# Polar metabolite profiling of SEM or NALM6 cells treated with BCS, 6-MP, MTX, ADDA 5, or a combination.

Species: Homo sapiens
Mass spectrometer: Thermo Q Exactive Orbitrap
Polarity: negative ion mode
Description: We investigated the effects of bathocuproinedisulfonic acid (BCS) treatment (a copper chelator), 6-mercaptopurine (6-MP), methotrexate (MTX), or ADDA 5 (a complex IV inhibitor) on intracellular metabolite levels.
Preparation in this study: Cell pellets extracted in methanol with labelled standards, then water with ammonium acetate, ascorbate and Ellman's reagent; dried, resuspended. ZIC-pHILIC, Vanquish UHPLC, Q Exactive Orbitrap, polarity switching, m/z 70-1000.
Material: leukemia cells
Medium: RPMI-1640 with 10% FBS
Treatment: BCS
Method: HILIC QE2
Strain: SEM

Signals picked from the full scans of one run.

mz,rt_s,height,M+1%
133.042,539,3.5e5,-
148.035,539,3.2e5,-
145.022,539,3.2e5,-
364.070,539,2.3e5,-
219.176,539,2.3e5,-
172.026,539,2.1e5,-
379.069,539,2.0e5,-
355.052,539,2.0e5,-
274.972,539,2.0e5,-
325.998,539,2.0e5,-
106.997,539,2.0e5,-
384.068,539,1.9e5,-
565.945,539,1.7e5,19
246.062,539,1.6e5,-
377.084,539,1.6e5,-
226.019,539,1.6e5,-
426.938,540,5.1e5,19
586.993,540,4.7e5,31
364.992,540,4.6e5,-
483.080,540,1.6e5,-
416.947,540,1.4e5,-
261.981,540,1.4e5,-
409.079,540,1.3e5,-
152.990,541,2.1e6,-
229.987,541,1.9e6,-
169.993,541,1.5e6,-
276.987,541,1.2e6,-
260.993,541,1.0e6,13
110.992,541,6.0e5,-
122.992,541,5.2e5,-
155.994,541,5.0e5,-
350.975,541,4.3e5,-
275.980,541,3.6e5,-
465.070,541,3.5e5,23
273.977,541,3.4e5,-
303.975,541,3.3e5,-
377.073,541,2.8e5,-
128.000,541,2.7e5,-
625.951,541,1.9e5,-
168.985,541,1.8e5,-
